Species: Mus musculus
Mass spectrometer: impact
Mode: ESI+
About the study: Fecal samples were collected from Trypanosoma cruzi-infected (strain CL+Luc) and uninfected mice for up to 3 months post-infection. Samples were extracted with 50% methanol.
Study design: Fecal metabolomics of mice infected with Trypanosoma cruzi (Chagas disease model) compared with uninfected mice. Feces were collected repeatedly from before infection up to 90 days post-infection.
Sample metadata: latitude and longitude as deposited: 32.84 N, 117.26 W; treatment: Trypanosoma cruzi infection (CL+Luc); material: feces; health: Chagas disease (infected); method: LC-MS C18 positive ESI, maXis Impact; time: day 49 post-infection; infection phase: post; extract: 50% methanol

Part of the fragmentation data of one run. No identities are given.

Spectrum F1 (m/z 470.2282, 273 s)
-----
(468.306 | 16.28),
(369.198 | 6.14),
(367.179 | 6.10),
(351.188 | 11.52),
(347.157 | 10.33),
(346.150 | 26.22),
(345.146 | 100.00),
(180.109 | 6.97),
(156.080 | 11.13),
(110.076 | 9.76)
-----

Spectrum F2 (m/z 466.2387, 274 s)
-----
(345.146 | 31.05),
(279.171 | 20.20),
(253.157 | 20.04),
(226.165 | 18.25),
(225.163 | 100.00),
(181.137 | 35.77),
(169.137 | 24.61),
(156.081 | 15.88),
(110.075 | 14.09),
(86.102 | 32.64)
-----

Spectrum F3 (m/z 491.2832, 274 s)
-----
(491.284 | 100.00),
(489.316 | 8.78),
(420.268 | 19.26),
(419.263 | 75.63),
(387.207 | 8.40),
(369.196 | 15.86),
(351.185 | 16.91),
(333.178 | 5.35),
(233.168 | 6.84),
(120.085 | 5.48)
-----

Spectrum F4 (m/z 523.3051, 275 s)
-----
(523.305 | 100.00),
(521.306 | 37.48),
(398.295 | 72.90),
(362.204 | 16.26),
(273.209 | 18.90),
(261.163 | 14.83),
(148.009 | 24.46),
(126.026 | 30.57),
(120.086 | 33.94),
(116.074 | 18.76)
-----

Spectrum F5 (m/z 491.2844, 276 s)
-----
(491.284 | 100.00),
(489.318 | 3.27),
(421.271 | 2.92),
(420.267 | 20.83),
(419.263 | 87.21),
(387.204 | 2.79),
(369.197 | 8.40),
(351.188 | 8.08),
(233.167 | 4.88),
(120.086 | 3.26)
-----

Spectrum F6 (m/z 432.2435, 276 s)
-----
(432.250 | 12.71),
(414.235 | 14.92),
(304.125 | 11.51),
(291.200 | 10.47),
(258.119 | 12.13),
(240.109 | 16.52),
(229.059 | 100.00),
(228.051 | 90.87),
(162.116 | 14.03),
(146.031 | 11.16)
-----

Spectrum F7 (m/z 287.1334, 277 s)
-----
(264.023 | 9.71),
(254.000 | 10.19),
(218.003 | 31.45),
(199.994 | 88.67),
(181.983 | 100.00),
(163.973 | 43.87),
(162.117 | 49.07),
(144.106 | 21.80),
(85.034 | 67.63),
(81.077 | 10.19)
-----

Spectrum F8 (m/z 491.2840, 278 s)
-----
(491.286 | 100.00),
(420.267 | 14.82),
(419.264 | 63.18),
(369.200 | 6.91),
(368.139 | 8.78),
(367.131 | 14.56),
(351.187 | 6.14),
(204.067 | 5.04),
(180.106 | 5.44),
(120.085 | 5.44)
-----

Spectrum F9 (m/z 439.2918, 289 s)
-----
(439.291 | 25.25),
(379.212 | 21.29),
(278.185 | 22.32),
(277.182 | 100.00),
(249.188 | 23.30),
(137.064 | 50.59),
(131.074 | 71.34),
(123.048 | 99.53),
(103.080 | 16.61),
(85.034 | 52.65)
-----

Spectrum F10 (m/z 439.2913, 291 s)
-----
(351.089 | 22.13),
(308.070 | 33.42),
(277.183 | 27.86),
(250.145 | 12.72),
(249.187 | 12.65),
(137.064 | 100.00),
(131.074 | 49.95),
(123.049 | 29.20),
(103.080 | 15.62),
(85.033 | 12.72)
-----

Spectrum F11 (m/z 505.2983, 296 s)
-----
(505.299 | 100.00),
(503.330 | 4.77),
(503.300 | 4.71),
(502.319 | 1.90),
(448.298 | 1.94),
(447.293 | 8.32),
(434.280 | 6.31),
(433.279 | 31.98),
(355.265 | 3.77),
(351.188 | 1.78)
-----

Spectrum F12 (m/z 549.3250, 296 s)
-----
(549.325 | 100.00),
(547.361 | 16.19),
(546.340 | 1.85),
(546.313 | 1.84),
(479.308 | 1.53),
(478.310 | 9.73),
(477.305 | 33.98),
(455.314 | 7.39),
(399.327 | 1.98),
(381.318 | 2.68)
-----
